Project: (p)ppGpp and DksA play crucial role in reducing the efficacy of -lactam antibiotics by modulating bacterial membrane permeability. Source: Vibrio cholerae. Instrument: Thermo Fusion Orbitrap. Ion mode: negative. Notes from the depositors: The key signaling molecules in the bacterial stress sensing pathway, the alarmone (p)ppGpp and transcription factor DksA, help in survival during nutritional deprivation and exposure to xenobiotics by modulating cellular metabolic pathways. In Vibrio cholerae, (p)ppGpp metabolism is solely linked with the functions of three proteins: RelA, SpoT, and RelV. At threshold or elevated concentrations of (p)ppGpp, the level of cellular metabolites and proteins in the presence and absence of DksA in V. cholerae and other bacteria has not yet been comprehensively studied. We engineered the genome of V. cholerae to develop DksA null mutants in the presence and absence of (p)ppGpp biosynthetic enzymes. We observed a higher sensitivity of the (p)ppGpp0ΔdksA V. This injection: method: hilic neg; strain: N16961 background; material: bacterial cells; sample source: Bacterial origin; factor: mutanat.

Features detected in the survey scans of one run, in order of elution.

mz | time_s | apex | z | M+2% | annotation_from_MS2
143.108 | 226 | 6.4e5 | 1 | - | C8H15O2-
300.182 | 232 | 9.1e4 | 1 | - |
266.090 | 233 | 6.7e4 | - | - | C10H12N5O4-
190.952 | 235 | 1.7e5 | 1 | 33 |
117.019 | 237 | 1.1e7 | 1 | 1 |
73.029 | 237 | 1.0e6 | 1 | - |
273.002 | 237 | 4.2e5 | 1 | 7 |
99.009 | 237 | 2.6e5 | 1 | - |
257.028 | 237 | 1.3e5 | 1 | - |
197.808 | 237 | 9.0e4 | - | - |
174.978 | 237 | 8.3e4 | - | - |
195.811 | 237 | 7.7e4 | - | - |
137.035 | 239 | 3.2e5 | 1 | - | C6H5N2O2-
228.908 | 242 | 6.4e4 | - | - |
185.022 | 246 | 1.0e5 | - | - | C4H10O6P-
146.046 | 251 | 1.5e5 | - | - | C5H8NO4-
332.697 | 251 | 6.2e4 | - | - |
138.020 | 253 | 4.2e5 | - | - |
242.078 | 253 | 2.2e5 | 1 | - | C9H12N3O5-
278.055 | 255 | 1.2e5 | 1 | 32 |
358.199 | 256 | 1.2e5 | 1 | - | C16H28N3O6-
92.928 | 256 | 7.3e4 | - | - |
283.078 | 258 | 7.9e4 | 1 | - |
243.062 | 260 | 8.4e4 | 1 | - |
105.019 | 262 | 1.4e5 | 1 | - | C3H5O4-
128.035 | 267 | 1.1e6 | 1 | - |
279.039 | 267 | 9.8e4 | - | - |
477.173 | 267 | 7.1e4 | 1 | - |
164.072 | 272 | 1.8e6 | 1 | - | C9H11NO2 [M-H]-
391.994 | 272 | 9.2e4 | - | - |
147.045 | 272 | 7.4e4 | - | - |
356.017 | 274 | 1.6e5 | 1 | 37 |
256.059 | 278 | 9.7e5 | 1 | 33 | C8H15ClNO6-
283.069 | 279 | 2.0e5 | 1 | - |
228.064 | 279 | 7.3e4 | 1 | - |
200.056 | 279 | 7.2e4 | - | - |
130.087 | 281 | 4.2e6 | 1 | - | C6H12NO2-
215.033 | 281 | 6.7e5 | - | - |
217.030 | 281 | 2.1e5 | 1 | - |
145.014 | 281 | 6.7e4 | - | - | C5H5O5-
117.019 | 286 | 5.5e6 | 1 | 1 |
99.009 | 286 | 1.3e5 | 1 | - |
273.002 | 286 | 6.4e4 | - | - |
73.029 | 288 | 5.2e5 | 1 | - |
400.111 | 288 | 9.5e4 | 1 | - |
366.046 | 292 | 1.1e5 | - | - |
282.085 | 294 | 6.1e6 | 1 | 1 |
601.153 | 294 | 7.8e5 | 1 | 31 | C20H26ClN10O10-
380.062 | 294 | 1.4e5 | 1 | 8 | C10H15N5O9P-
565.176 | 294 | 1.1e5 | 1 | - | C20H25N10O10-
283.082 | 294 | 9.7e4 | 1 | 7 |
187.072 | 295 | 2.3e5 | 1 | - | Aceglutamide, C7H12N2O4 [M-H]-
318.061 | 297 | 1.1e6 | 1 | 32 |
267.074 | 297 | 3.7e5 | 1 | - |
274.093 | 297 | 1.4e5 | 1 | - |
393.991 | 297 | 6.7e4 | - | - |
245.043 | 299 | 1.6e6 | 1 | 2 | C6H14O8P-
279.039 | 299 | 3.3e5 | 1 | 30 |
215.067 | 308 | 2.4e5 | 1 | - | C8H11N2O5-
244.083 | 308 | 1.6e5 | 1 | - |
332.697 | 308 | 6.7e4 | - | - |
108.902 | 310 | 3.0e5 | - | - |
303.050 | 310 | 2.2e5 | - | - | C10H12ClN4O5-
110.899 | 310 | 2.1e5 | - | - |
274.093 | 310 | 1.4e5 | - | - |
185.045 | 310 | 1.4e5 | - | - |
146.046 | 310 | 8.4e4 | - | - |
258.764 | 310 | 6.4e4 | - | - |
344.183 | 311 | 1.0e5 | 1 | - | C15H26N3O6-
148.044 | 315 | 5.2e5 | 1 | 4 |
160.842 | 315 | 4.1e5 | - | - |
162.839 | 315 | 3.9e5 | 1 | 33 |
217.048 | 315 | 2.8e5 | 1 | 31 |
92.928 | 315 | 2.3e5 | - | - |
197.808 | 315 | 1.8e5 | 1 | 45 |
94.925 | 315 | 1.5e5 | - | - |
220.971 | 315 | 9.8e4 | - | - |
162.842 | 315 | 8.0e4 | - | - |
96.970 | 315 | 7.6e4 | - | - |
227.140 | 315 | 7.0e4 | - | - |
258.146 | 315 | 6.4e4 | - | - |
316.723 | 315 | 6.2e4 | - | - |
195.811 | 317 | 1.4e5 | - | - |
358.199 | 320 | 8.4e4 | 1 | - |
215.033 | 326 | 1.9e6 | 1 | 33 |
116.072 | 329 | 2.0e6 | 1 | 1 |
161.045 | 329 | 6.2e4 | 1 | 21 | C6H9O5-
71.014 | 331 | 6.8e4 | - | - |
180.067 | 333 | 7.4e5 | 1 | 1 |
179.056 | 333 | 5.5e5 | 1 | 1 |
115.004 | 334 | 4.8e5 | 1 | 1 | C4H3O4-
245.043 | 336 | 9.0e5 | 1 | 2 | C6H14O8P-
114.056 | 336 | 8.8e5 | 1 | - |
378.228 | 336 | 1.0e5 | - | - |
344.183 | 336 | 6.8e4 | 1 | - | C15H26N3O6-
99.009 | 336 | 6.1e4 | - | - | C4H3O3-
127.001 | 340 | 1.4e5 | 1 | - |
197.808 | 342 | 3.3e5 | 1 | 48 |
195.811 | 342 | 2.5e5 | 1 | - |
217.003 | 342 | 2.4e5 | 1 | - |
